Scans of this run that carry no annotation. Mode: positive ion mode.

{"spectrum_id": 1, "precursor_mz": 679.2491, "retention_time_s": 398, "mz": [366.138, 365.135, 338.107, 337.104], "intensity": [144, 565, 188, 999]}

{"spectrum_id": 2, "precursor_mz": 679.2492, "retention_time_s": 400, "mz": [677.393, 366.138, 365.135, 339.108, 338.107, 337.104, 335.220], "intensity": [33, 134, 626, 33, 229, 999, 32]}

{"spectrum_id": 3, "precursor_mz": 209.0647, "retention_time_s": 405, "mz": [197.012, 184.006, 179.001, 160.991, 149.061, 117.000, 106.036, 105.034, 95.049, 77.039, 56.969], "intensity": [555, 38, 289, 183, 120, 46, 47, 999, 132, 128, 36]}

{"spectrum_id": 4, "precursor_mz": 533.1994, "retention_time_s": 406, "mz": [522.149, 521.146, 504.139, 503.136, 400.114, 399.110, 381.100, 363.129, 362.127, 301.108, 215.022, 164.079, 163.075, 105.033], "intensity": [93, 281, 235, 753, 124, 521, 136, 96, 699, 290, 132, 120, 999, 872]}

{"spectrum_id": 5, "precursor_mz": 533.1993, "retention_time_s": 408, "mz": [521.146, 504.140, 503.136, 400.113, 399.110, 381.100, 362.127, 301.108, 215.022, 197.012, 164.079, 163.075, 149.060, 105.033], "intensity": [228, 211, 715, 117, 487, 134, 591, 263, 128, 96, 110, 999, 98, 888]}

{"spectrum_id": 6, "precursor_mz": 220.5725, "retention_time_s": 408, "mz": [216.025, 215.022, 212.983, 209.023, 197.011, 179.002, 168.994, 160.991, 150.985, 148.989, 106.038, 105.034, 95.049, 77.039], "intensity": [72, 997, 94, 60, 548, 378, 245, 119, 590, 45, 67, 999, 186, 90]}

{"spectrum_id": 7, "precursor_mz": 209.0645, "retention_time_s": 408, "mz": [203.057, 197.013, 193.040, 179.001, 160.991, 150.063, 149.061, 141.057, 105.034, 105.010, 97.025, 95.048, 77.040], "intensity": [51, 728, 74, 345, 79, 118, 170, 85, 999, 50, 59, 127, 164]}

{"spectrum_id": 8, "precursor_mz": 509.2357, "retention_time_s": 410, "mz": [504.138, 503.135, 400.111, 399.110, 381.099, 363.128, 362.127, 319.047, 301.109, 215.021, 197.011, 164.079, 163.076, 105.034], "intensity": [252, 779, 129, 551, 117, 71, 668, 106, 320, 161, 76, 107, 999, 909]}

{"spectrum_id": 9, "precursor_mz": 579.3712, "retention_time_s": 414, "mz": [495.266, 451.238, 407.212, 363.184, 291.238, 247.210, 177.116, 165.095, 144.081, 133.089, 124.084, 121.067, 102.071, 89.062], "intensity": [300, 322, 286, 163, 309, 530, 471, 218, 228, 999, 220, 388, 198, 684]}

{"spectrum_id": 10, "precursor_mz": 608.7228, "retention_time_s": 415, "mz": [606.439, 605.435, 495.265, 451.239, 407.211, 291.237, 247.211, 177.116, 166.094, 144.080, 133.089, 121.066, 102.070, 89.062], "intensity": [579, 860, 262, 311, 329, 230, 511, 525, 243, 404, 999, 297, 186, 475]}

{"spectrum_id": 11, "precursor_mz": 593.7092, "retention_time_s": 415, "mz": [495.266, 451.238, 407.211, 291.237, 247.211, 221.143, 177.116, 166.093, 165.094, 147.082, 144.080, 133.088, 121.067, 89.062], "intensity": [273, 324, 328, 307, 479, 214, 534, 236, 253, 207, 415, 999, 303, 561]}

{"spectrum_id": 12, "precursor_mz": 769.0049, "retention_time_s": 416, "mz": [451.244, 407.215, 291.241, 247.213, 221.146, 177.118, 166.096, 165.096, 147.086, 144.081, 133.090, 124.085, 121.069, 89.063], "intensity": [182, 172, 502, 599, 174, 560, 217, 165, 155, 289, 999, 130, 195, 528]}

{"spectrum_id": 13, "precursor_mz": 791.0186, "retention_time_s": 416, "mz": [451.243, 407.216, 291.240, 247.213, 221.145, 188.109, 177.117, 166.095, 165.097, 147.084, 144.082, 133.090, 121.068, 89.063], "intensity": [193, 166, 555, 553, 163, 135, 603, 249, 187, 135, 292, 999, 166, 485]}

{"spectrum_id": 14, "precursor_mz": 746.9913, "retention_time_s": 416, "mz": [495.269, 451.243, 407.214, 291.240, 247.213, 221.145, 177.117, 166.096, 165.097, 147.085, 144.082, 133.090, 121.069, 89.063], "intensity": [136, 194, 160, 503, 590, 157, 519, 238, 136, 135, 288, 999, 200, 482]}

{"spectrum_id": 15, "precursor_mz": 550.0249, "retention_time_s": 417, "mz": [495.269, 451.241, 407.215, 291.242, 247.214, 221.145, 193.128, 177.117, 166.096, 165.097, 144.082, 133.090, 121.068, 89.063], "intensity": [254, 295, 406, 252, 583, 168, 194, 430, 177, 188, 309, 999, 543, 750]}

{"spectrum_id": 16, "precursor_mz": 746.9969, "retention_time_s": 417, "mz": [451.246, 407.219, 291.243, 247.215, 221.148, 188.111, 177.119, 166.096, 165.097, 147.087, 144.082, 133.091, 121.069, 89.063], "intensity": [233, 170, 497, 668, 178, 156, 538, 243, 176, 171, 285, 999, 190, 512]}

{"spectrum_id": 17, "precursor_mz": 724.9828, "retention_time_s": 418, "mz": [495.273, 451.245, 407.218, 291.243, 247.215, 221.147, 188.111, 177.119, 166.097, 165.097, 144.083, 133.091, 121.070, 89.064], "intensity": [174, 238, 182, 527, 622, 164, 162, 555, 253, 172, 294, 999, 223, 505]}

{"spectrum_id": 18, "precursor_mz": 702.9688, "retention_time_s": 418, "mz": [451.246, 407.219, 365.149, 291.242, 247.215, 221.146, 177.119, 166.097, 165.097, 147.086, 144.083, 133.091, 121.069, 89.064], "intensity": [215, 208, 897, 484, 596, 164, 497, 223, 179, 163, 288, 999, 268, 544]}

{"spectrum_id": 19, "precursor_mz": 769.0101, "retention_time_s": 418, "mz": [451.246, 407.218, 365.148, 291.242, 247.215, 221.145, 188.111, 177.119, 166.096, 165.096, 144.083, 133.091, 121.069, 89.063], "intensity": [184, 141, 194, 484, 500, 215, 205, 497, 267, 187, 313, 999, 224, 530]}

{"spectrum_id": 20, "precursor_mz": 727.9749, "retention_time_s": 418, "mz": [727.964, 725.466, 724.957, 724.452, 451.246, 407.218, 291.243, 247.215, 177.119, 166.097, 144.082, 133.091, 121.070, 89.064], "intensity": [999, 43, 92, 78, 52, 53, 98, 123, 104, 67, 76, 206, 43, 106]}

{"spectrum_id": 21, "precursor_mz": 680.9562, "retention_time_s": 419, "mz": [451.248, 407.220, 365.150, 337.118, 291.243, 247.215, 177.119, 166.098, 165.097, 147.087, 144.083, 133.091, 121.069, 89.064], "intensity": [201, 215, 591, 260, 469, 604, 482, 255, 196, 160, 299, 999, 292, 626]}

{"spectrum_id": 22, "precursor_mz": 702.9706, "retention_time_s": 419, "mz": [495.275, 451.248, 407.220, 365.150, 291.243, 247.215, 221.147, 177.119, 166.097, 165.098, 144.083, 133.091, 121.070, 89.064], "intensity": [179, 211, 223, 761, 473, 657, 155, 479, 263, 175, 319, 999, 214, 530]}

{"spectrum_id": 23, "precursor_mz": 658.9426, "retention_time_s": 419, "mz": [495.274, 451.248, 407.219, 291.244, 247.216, 221.147, 177.119, 166.097, 165.098, 147.087, 144.083, 133.091, 121.069, 89.064], "intensity": [198, 247, 238, 463, 661, 153, 530, 255, 222, 212, 283, 999, 367, 623]}

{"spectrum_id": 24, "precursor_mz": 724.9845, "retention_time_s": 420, "mz": [451.248, 407.218, 365.148, 291.243, 247.216, 188.109, 177.119, 166.098, 165.098, 147.087, 144.083, 133.091, 121.070, 89.064], "intensity": [185, 210, 275, 456, 523, 142, 419, 284, 159, 180, 321, 999, 203, 451]}

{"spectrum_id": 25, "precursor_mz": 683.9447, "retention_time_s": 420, "mz": [683.938, 681.431, 680.930, 680.427, 451.247, 407.221, 291.244, 247.216, 177.119, 166.097, 144.082, 133.092, 121.070, 89.064], "intensity": [999, 55, 103, 83, 47, 44, 66, 119, 82, 57, 60, 164, 48, 91]}

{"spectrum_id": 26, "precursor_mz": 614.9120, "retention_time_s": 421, "mz": [495.272, 451.245, 407.218, 291.242, 247.214, 177.118, 166.097, 165.097, 147.086, 144.082, 133.091, 121.069, 89.063, 85.105], "intensity": [207, 313, 289, 416, 770, 526, 285, 222, 186, 353, 999, 468, 738, 168]}

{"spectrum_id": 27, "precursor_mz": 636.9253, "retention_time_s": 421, "mz": [495.273, 451.245, 407.219, 291.242, 247.214, 188.110, 177.118, 166.096, 165.097, 147.086, 144.083, 133.091, 121.069, 89.063], "intensity": [205, 252, 206, 436, 650, 176, 447, 304, 242, 195, 277, 999, 312, 508]}

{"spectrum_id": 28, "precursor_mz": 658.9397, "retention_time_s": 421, "mz": [495.272, 451.244, 365.149, 291.242, 247.215, 221.146, 177.119, 166.097, 165.098, 147.086, 144.082, 133.091, 121.070, 89.063], "intensity": [195, 264, 550, 423, 633, 198, 508, 242, 215, 245, 331, 999, 337, 606]}

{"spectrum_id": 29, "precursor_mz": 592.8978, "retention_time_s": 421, "mz": [495.269, 451.243, 407.218, 291.242, 247.215, 177.118, 166.097, 165.098, 147.085, 144.082, 133.091, 121.069, 89.064, 85.104], "intensity": [177, 277, 269, 458, 791, 467, 181, 221, 219, 385, 999, 490, 627, 186]}

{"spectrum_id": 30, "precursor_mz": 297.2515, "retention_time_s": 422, "mz": [170.133, 169.128, 155.148, 149.138, 135.121, 127.116, 121.105, 109.105, 107.089, 95.089, 93.073, 81.073, 79.057, 67.058], "intensity": [108, 999, 278, 65, 202, 78, 84, 210, 105, 375, 107, 281, 68, 87]}

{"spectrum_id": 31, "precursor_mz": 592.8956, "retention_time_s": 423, "mz": [589.408, 451.241, 407.216, 291.242, 247.213, 177.116, 166.096, 165.097, 149.100, 144.082, 133.090, 121.068, 102.072, 89.063], "intensity": [210, 277, 293, 331, 650, 444, 211, 244, 220, 219, 999, 459, 168, 580]}

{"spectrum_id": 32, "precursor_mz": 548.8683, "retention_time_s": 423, "mz": [546.382, 451.244, 407.215, 291.240, 247.213, 177.117, 165.096, 163.080, 149.065, 147.086, 144.082, 133.091, 121.069, 89.063], "intensity": [267, 372, 340, 336, 785, 489, 320, 369, 491, 302, 289, 999, 707, 648]}

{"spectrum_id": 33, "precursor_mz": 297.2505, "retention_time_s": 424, "mz": [183.143, 170.131, 169.127, 155.149, 139.116, 135.122, 121.105, 109.105, 107.089, 95.089, 93.074, 81.073, 79.056, 67.058], "intensity": [151, 102, 999, 188, 99, 145, 151, 217, 106, 420, 191, 343, 100, 131]}

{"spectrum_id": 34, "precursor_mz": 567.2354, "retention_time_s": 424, "mz": [567.235, 564.367, 446.200, 445.195, 348.125, 347.119, 247.212, 233.084, 177.118, 149.064, 144.081, 133.090, 121.067, 89.063], "intensity": [999, 19, 38, 128, 36, 231, 21, 25, 24, 11, 13, 52, 15, 32]}

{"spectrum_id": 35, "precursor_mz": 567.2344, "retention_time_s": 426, "mz": [567.233, 565.351, 564.423, 564.376, 563.874, 445.196, 347.118, 247.213, 177.116, 147.085, 144.081, 133.089, 121.068, 89.063], "intensity": [999, 147, 56, 113, 94, 128, 186, 74, 86, 58, 68, 250, 75, 182]}

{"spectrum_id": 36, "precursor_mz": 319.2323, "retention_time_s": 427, "mz": [319.233, 151.070, 150.066, 149.064, 105.035], "intensity": [999, 53, 55, 82, 75]}

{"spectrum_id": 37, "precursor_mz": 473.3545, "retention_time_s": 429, "mz": [473.357, 471.339, 471.295, 428.333, 427.333, 409.316, 382.334, 381.325, 340.284, 133.091, 121.067, 105.038, 102.072, 89.063], "intensity": [999, 11, 11, 9, 54, 9, 9, 25, 15, 26, 12, 10, 9, 14]}

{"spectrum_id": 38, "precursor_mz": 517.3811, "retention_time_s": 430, "mz": [517.384, 515.339, 449.174, 329.259, 247.213, 227.134, 177.117, 165.095, 149.065, 147.083, 144.083, 133.089, 125.098, 89.062], "intensity": [999, 12, 10, 12, 10, 17, 25, 10, 11, 13, 38, 60, 9, 45]}

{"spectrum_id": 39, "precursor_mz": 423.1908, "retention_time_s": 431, "mz": [423.190, 421.298, 420.293, 372.221, 371.223, 354.212, 353.210, 335.202, 302.152, 301.150, 163.080, 163.056, 133.091, 105.037], "intensity": [999, 61, 202, 16, 114, 15, 74, 21, 46, 369, 19, 13, 19, 30]}

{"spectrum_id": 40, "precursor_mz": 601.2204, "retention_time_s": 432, "mz": [601.221, 599.371, 479.181, 382.107, 381.105, 365.146, 261.118, 234.088, 233.085, 177.119, 163.081, 133.090, 105.035, 89.062], "intensity": [999, 17, 30, 60, 257, 12, 14, 36, 218, 11, 16, 21, 9, 18]}

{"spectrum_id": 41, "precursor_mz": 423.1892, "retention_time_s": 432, "mz": [423.190, 421.294, 420.292, 372.225, 371.220, 354.212, 353.210, 339.230, 302.153, 301.150, 163.081, 133.089, 105.038, 89.061], "intensity": [999, 57, 235, 44, 184, 26, 101, 19, 70, 369, 27, 29, 35, 30]}

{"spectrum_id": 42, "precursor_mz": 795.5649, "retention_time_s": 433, "mz": [795.566, 793.547, 793.485, 792.615, 177.117, 133.090, 89.063], "intensity": [999, 22, 8, 9, 11, 19, 8]}

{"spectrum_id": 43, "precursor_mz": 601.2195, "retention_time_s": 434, "mz": [601.220, 480.183, 479.179, 421.138, 382.108, 381.104, 365.145, 261.116, 234.087, 233.084, 177.115, 149.064, 133.090, 89.063], "intensity": [999, 47, 137, 13, 42, 172, 12, 15, 23, 148, 11, 11, 27, 21]}

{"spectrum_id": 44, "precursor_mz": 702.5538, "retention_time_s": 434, "mz": [702.552, 686.529, 685.528, 503.320, 365.143, 315.297, 271.272, 221.144, 177.117, 134.092, 133.090, 113.135, 89.063, 85.104], "intensity": [399, 105, 244, 79, 65, 77, 79, 138, 485, 119, 999, 74, 361, 79]}

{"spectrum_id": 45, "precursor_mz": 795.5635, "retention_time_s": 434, "mz": [795.564, 793.549, 792.620, 177.117, 133.089, 89.063], "intensity": [999, 13, 6, 6, 12, 6]}

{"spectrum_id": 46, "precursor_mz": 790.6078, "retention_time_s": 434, "mz": [790.605, 774.585, 773.583, 315.298, 271.270, 265.170, 221.144, 177.117, 134.093, 133.089, 131.074, 117.095, 89.063, 85.103], "intensity": [728, 120, 276, 75, 77, 82, 153, 539, 81, 999, 71, 110, 419, 93]}

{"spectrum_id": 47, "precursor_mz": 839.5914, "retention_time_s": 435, "mz": [839.591, 837.570, 836.640, 835.635, 177.116, 133.089, 89.063], "intensity": [999, 8, 11, 8, 10, 21, 10]}

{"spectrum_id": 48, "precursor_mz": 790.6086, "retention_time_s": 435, "mz": [790.609, 774.587, 773.585, 315.297, 271.268, 221.144, 177.117, 133.090, 127.152, 117.093, 113.135, 99.119, 89.063, 85.104], "intensity": [655, 89, 214, 84, 74, 146, 543, 999, 84, 86, 103, 73, 453, 101]}

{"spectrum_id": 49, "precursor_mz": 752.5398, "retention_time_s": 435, "mz": [752.541, 749.518], "intensity": [999, 18]}

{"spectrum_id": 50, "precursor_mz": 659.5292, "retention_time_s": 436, "mz": [659.528, 642.503, 641.500, 459.293, 315.297, 271.271, 221.145, 177.117, 134.093, 133.090, 127.152, 113.135, 89.063, 85.104], "intensity": [124, 77, 215, 100, 53, 62, 118, 466, 67, 999, 55, 73, 432, 113]}

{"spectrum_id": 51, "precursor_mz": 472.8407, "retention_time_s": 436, "mz": [333.199, 289.168, 277.101, 239.062, 221.051, 177.117, 166.096, 154.090, 142.090, 133.090, 124.086, 102.073, 89.063, 85.104], "intensity": [199, 273, 180, 363, 477, 353, 173, 534, 397, 999, 175, 245, 843, 224]}

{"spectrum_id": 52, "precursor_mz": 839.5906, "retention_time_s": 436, "mz": [839.591, 837.583, 836.639, 835.640, 178.121, 177.115, 133.090, 89.063], "intensity": [999, 10, 14, 12, 5, 7, 30, 9]}

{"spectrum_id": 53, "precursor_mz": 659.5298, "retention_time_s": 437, "mz": [659.532, 642.502, 641.500, 482.398, 459.291, 315.297, 221.144, 177.117, 154.090, 142.090, 134.094, 133.090, 89.062, 85.104], "intensity": [132, 94, 308, 68, 109, 81, 101, 541, 131, 72, 80, 999, 511, 105]}

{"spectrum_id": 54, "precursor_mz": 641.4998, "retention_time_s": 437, "mz": [639.423, 221.142, 178.122, 177.117, 175.103, 134.093, 133.090, 131.075, 117.095, 113.137, 111.118, 89.063, 85.105, 71.086], "intensity": [253, 82, 68, 440, 56, 62, 999, 59, 58, 56, 61, 610, 151, 89]}

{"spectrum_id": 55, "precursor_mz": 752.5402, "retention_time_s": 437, "mz": [752.540, 751.537], "intensity": [390, 999]}

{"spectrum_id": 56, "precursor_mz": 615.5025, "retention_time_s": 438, "mz": [615.502, 598.476, 597.473, 415.264, 315.298, 221.144, 177.117, 134.093, 133.090, 127.151, 113.135, 99.120, 89.063, 85.104], "intensity": [67, 94, 298, 173, 80, 132, 510, 74, 999, 63, 68, 60, 522, 106]}

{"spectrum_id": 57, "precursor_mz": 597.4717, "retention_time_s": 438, "mz": [595.395, 479.187, 415.264, 381.104, 233.084, 221.145, 177.119, 163.081, 149.065, 134.092, 133.090, 89.063, 85.104, 71.089], "intensity": [239, 59, 79, 83, 121, 62, 349, 96, 77, 83, 999, 600, 233, 100]}

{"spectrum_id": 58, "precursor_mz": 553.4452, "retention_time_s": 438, "mz": [551.372, 371.239, 333.199, 221.147, 177.117, 151.100, 134.093, 133.089, 127.151, 117.095, 89.062, 87.048, 85.104, 71.088], "intensity": [269, 57, 53, 50, 370, 50, 76, 999, 44, 69, 742, 54, 271, 117]}

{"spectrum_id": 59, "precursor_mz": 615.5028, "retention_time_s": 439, "mz": [615.501, 598.476, 597.472, 415.265, 315.298, 271.270, 221.144, 177.117, 134.093, 133.090, 127.153, 113.136, 89.063, 85.104], "intensity": [59, 108, 298, 155, 68, 74, 111, 506, 70, 999, 66, 74, 415, 128]}

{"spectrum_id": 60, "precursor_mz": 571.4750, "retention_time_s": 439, "mz": [554.447, 553.446, 371.237, 315.297, 271.270, 221.145, 177.117, 134.093, 133.090, 127.152, 99.120, 89.062, 85.104, 71.088], "intensity": [91, 283, 226, 52, 64, 88, 521, 75, 999, 69, 61, 517, 131, 54]}

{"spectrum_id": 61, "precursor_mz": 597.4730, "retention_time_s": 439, "mz": [595.390, 563.339, 415.262, 381.106, 221.143, 177.117, 149.064, 134.094, 133.089, 111.120, 99.120, 89.063, 85.104, 71.088], "intensity": [126, 89, 98, 57, 104, 383, 56, 64, 999, 58, 52, 699, 140, 77]}

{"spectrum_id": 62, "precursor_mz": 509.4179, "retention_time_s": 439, "mz": [507.342, 340.225, 333.200, 327.207, 221.145, 177.118, 134.092, 133.090, 117.094, 113.136, 107.073, 89.063, 85.104, 71.089], "intensity": [378, 67, 92, 75, 67, 320, 67, 999, 68, 69, 67, 896, 227, 74]}

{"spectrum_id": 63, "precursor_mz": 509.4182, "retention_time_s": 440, "mz": [507.343, 475.286, 333.198, 327.208, 177.117, 134.097, 133.090, 127.154, 113.137, 97.104, 89.062, 85.104, 83.088, 71.089], "intensity": [247, 89, 77, 89, 464, 51, 999, 85, 58, 50, 810, 274, 54, 161]}

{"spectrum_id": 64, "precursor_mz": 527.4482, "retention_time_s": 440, "mz": [510.418, 509.417, 327.210, 283.181, 271.270, 221.143, 178.121, 177.117, 134.093, 133.090, 113.135, 89.063, 85.104, 71.089], "intensity": [71, 236, 296, 53, 50, 90, 54, 452, 66, 999, 76, 580, 148, 94]}

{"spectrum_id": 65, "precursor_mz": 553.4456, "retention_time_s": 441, "mz": [551.370, 371.241, 327.212, 257.256, 221.143, 177.117, 134.094, 133.090, 127.150, 113.136, 111.118, 89.063, 85.104, 71.089], "intensity": [101, 111, 49, 58, 75, 477, 63, 999, 59, 49, 48, 817, 193, 68]}

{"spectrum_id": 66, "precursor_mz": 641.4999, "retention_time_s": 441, "mz": [639.421, 638.431, 607.366, 221.144, 183.213, 177.117, 134.094, 133.090, 127.150, 117.095, 113.137, 99.120, 89.063, 85.105], "intensity": [64, 64, 67, 83, 76, 552, 104, 999, 61, 65, 73, 88, 839, 158]}

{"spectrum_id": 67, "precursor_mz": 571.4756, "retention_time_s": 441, "mz": [554.451, 553.445, 371.237, 327.210, 315.298, 271.270, 221.144, 183.216, 177.117, 134.094, 133.090, 113.136, 89.063, 85.104], "intensity": [85, 310, 241, 61, 76, 88, 107, 61, 493, 61, 999, 74, 535, 154]}

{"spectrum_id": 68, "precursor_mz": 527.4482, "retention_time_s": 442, "mz": [510.421, 509.420, 328.213, 327.210, 283.181, 221.144, 177.117, 134.093, 133.090, 113.136, 99.119, 89.063, 85.104, 71.089], "intensity": [60, 230, 54, 266, 63, 81, 413, 62, 999, 68, 55, 589, 199, 87]}

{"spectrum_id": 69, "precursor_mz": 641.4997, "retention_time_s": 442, "mz": [639.424, 607.368, 221.145, 183.215, 178.120, 177.117, 134.093, 133.090, 117.095, 113.136, 99.120, 89.063, 85.104, 71.087], "intensity": [89, 85, 72, 121, 74, 419, 55, 999, 89, 61, 60, 650, 152, 71]}

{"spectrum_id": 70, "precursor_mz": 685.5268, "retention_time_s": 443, "mz": [682.451, 651.391, 450.293, 355.294, 221.143, 183.217, 178.120, 177.117, 175.101, 133.089, 127.151, 117.095, 89.063, 85.105], "intensity": [59, 141, 64, 55, 78, 99, 68, 399, 58, 999, 72, 106, 604, 109]}

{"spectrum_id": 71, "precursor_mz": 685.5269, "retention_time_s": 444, "mz": [651.396, 387.223, 355.293, 341.275, 221.145, 183.217, 177.117, 134.092, 133.089, 127.151, 117.095, 99.120, 89.062, 85.105], "intensity": [114, 57, 140, 76, 123, 179, 400, 92, 999, 77, 72, 63, 563, 123]}

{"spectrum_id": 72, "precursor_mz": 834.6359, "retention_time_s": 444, "mz": [834.635, 817.609, 315.298, 271.270, 265.170, 227.243, 221.144, 183.216, 177.117, 175.103, 134.093, 133.089, 117.094, 89.063], "intensity": [748, 178, 92, 115, 82, 87, 160, 197, 563, 81, 85, 999, 82, 419]}

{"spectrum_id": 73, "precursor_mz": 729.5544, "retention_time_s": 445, "mz": [695.418, 315.302, 271.269, 227.244, 221.143, 183.216, 177.118, 134.093, 133.090, 117.094, 113.136, 89.062, 87.047, 85.105], "intensity": [62, 64, 65, 64, 120, 156, 557, 71, 999, 83, 80, 548, 64, 130]}

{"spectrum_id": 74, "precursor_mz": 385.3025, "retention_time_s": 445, "mz": [385.302, 363.243, 362.746, 362.241, 321.127, 293.153, 277.103, 252.173, 251.087, 233.074, 207.059, 205.097, 183.083, 163.031], "intensity": [999, 47, 90, 178, 78, 56, 211, 52, 244, 112, 130, 45, 44, 79]}

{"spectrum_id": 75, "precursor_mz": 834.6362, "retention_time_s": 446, "mz": [834.636, 817.612, 502.277, 501.272, 355.291, 315.298, 271.270, 221.145, 183.216, 177.117, 133.090, 127.152, 117.094, 89.062], "intensity": [739, 197, 125, 627, 111, 133, 99, 192, 219, 609, 999, 93, 111, 392]}

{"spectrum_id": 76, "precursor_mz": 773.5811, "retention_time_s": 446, "mz": [739.454, 707.510, 227.243, 221.147, 183.216, 177.117, 141.167, 133.090, 131.073, 127.150, 113.136, 99.121, 89.062, 85.104], "intensity": [118, 71, 57, 100, 243, 407, 55, 999, 76, 101, 53, 58, 434, 147]}

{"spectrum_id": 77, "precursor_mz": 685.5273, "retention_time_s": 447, "mz": [651.397, 315.299, 221.143, 183.215, 178.120, 177.117, 134.094, 133.089, 127.151, 117.094, 113.136, 89.063, 85.104, 71.089], "intensity": [78, 52, 52, 128, 53, 384, 83, 999, 54, 97, 89, 559, 118, 50]}

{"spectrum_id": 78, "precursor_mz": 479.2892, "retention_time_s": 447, "mz": [465.391, 349.151, 293.086, 283.183, 237.021, 220.015, 219.011, 201.001, 191.016, 177.117, 137.004, 133.090, 89.063, 85.104], "intensity": [81, 76, 115, 154, 119, 99, 999, 102, 180, 146, 519, 419, 303, 109]}

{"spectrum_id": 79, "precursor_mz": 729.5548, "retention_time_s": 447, "mz": [726.488, 696.421, 695.423, 663.474, 315.298, 221.145, 183.216, 177.117, 175.103, 133.090, 117.094, 113.136, 89.063, 85.104], "intensity": [72, 68, 171, 71, 60, 100, 201, 508, 63, 999, 141, 84, 523, 178]}

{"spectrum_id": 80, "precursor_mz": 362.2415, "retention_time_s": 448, "mz": [362.242, 340.733, 340.229, 321.127, 277.106, 271.138, 251.086, 233.074, 207.060, 189.050, 163.031, 161.069, 145.090, 89.026], "intensity": [999, 63, 118, 64, 195, 70, 203, 138, 199, 74, 60, 70, 76, 75]}

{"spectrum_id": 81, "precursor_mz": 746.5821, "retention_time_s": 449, "mz": [746.583, 729.553, 447.249, 446.248, 445.245, 389.179, 183.216, 177.117, 133.090, 89.062], "intensity": [65, 33, 32, 212, 999, 63, 32, 79, 148, 69]}

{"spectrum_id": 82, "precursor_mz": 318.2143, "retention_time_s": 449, "mz": [318.214, 296.201, 277.103, 251.086, 233.076, 227.111, 207.060, 189.048, 183.084, 181.041, 163.031, 161.071, 150.067, 149.064], "intensity": [999, 142, 327, 426, 189, 149, 281, 110, 157, 120, 101, 136, 128, 186]}

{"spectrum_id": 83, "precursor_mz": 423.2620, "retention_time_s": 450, "mz": [237.059, 199.006, 181.998, 180.995, 162.984, 152.999, 134.988], "intensity": [46, 158, 49, 999, 347, 441, 106]}

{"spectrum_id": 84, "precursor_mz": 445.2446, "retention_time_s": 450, "mz": [445.245, 443.346, 389.181, 333.117, 315.105, 259.041, 179.073], "intensity": [301, 999, 140, 66, 98, 79, 91]}

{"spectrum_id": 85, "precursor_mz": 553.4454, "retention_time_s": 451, "mz": [519.316, 371.234, 340.730, 340.228, 318.217, 183.216, 177.117, 134.093, 133.090, 127.152, 113.136, 99.120, 89.063, 85.104], "intensity": [68, 72, 155, 357, 72, 108, 412, 50, 999, 74, 56, 95, 716, 193]}

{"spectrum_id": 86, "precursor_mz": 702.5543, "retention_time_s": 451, "mz": [702.555, 686.533, 685.528, 503.319, 315.300, 271.269, 221.142, 183.216, 177.116, 134.093, 133.090, 117.094, 89.062, 85.104], "intensity": [415, 64, 259, 81, 85, 78, 119, 204, 474, 86, 999, 81, 420, 76]}

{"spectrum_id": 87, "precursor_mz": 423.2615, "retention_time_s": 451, "mz": [237.059, 199.005, 181.998, 180.995, 162.984, 152.999, 134.988], "intensity": [37, 165, 48, 999, 370, 462, 106]}

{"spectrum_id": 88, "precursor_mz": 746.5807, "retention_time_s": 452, "mz": [746.580, 730.554, 729.555, 446.246, 445.245, 315.297, 271.269, 227.243, 221.144, 183.216, 177.117, 133.090, 117.094, 89.063], "intensity": [514, 93, 256, 84, 342, 86, 133, 82, 154, 231, 552, 999, 88, 511]}

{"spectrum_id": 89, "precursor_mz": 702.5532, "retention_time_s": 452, "mz": [702.554, 686.531, 685.525, 503.319, 315.298, 271.271, 221.144, 183.216, 177.117, 134.092, 133.090, 117.095, 89.063, 85.104], "intensity": [390, 89, 231, 92, 97, 117, 133, 217, 562, 67, 999, 80, 431, 65]}

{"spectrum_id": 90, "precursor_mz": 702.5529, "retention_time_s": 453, "mz": [702.552, 686.530, 685.526, 503.318, 315.297, 271.270, 221.143, 183.216, 177.117, 134.093, 133.089, 127.151, 89.062, 85.104], "intensity": [344, 79, 219, 71, 81, 114, 130, 189, 538, 75, 999, 80, 562, 81]}

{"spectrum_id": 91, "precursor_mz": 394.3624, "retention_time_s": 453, "mz": [377.336, 230.157, 196.130, 195.128, 177.115, 159.122, 151.101, 147.041, 133.090, 127.152, 107.073, 89.063, 85.104, 71.088], "intensity": [95, 85, 129, 999, 198, 56, 283, 81, 888, 101, 92, 950, 206, 92]}

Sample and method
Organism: Homo sapiens
Acquired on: maXis
Preparation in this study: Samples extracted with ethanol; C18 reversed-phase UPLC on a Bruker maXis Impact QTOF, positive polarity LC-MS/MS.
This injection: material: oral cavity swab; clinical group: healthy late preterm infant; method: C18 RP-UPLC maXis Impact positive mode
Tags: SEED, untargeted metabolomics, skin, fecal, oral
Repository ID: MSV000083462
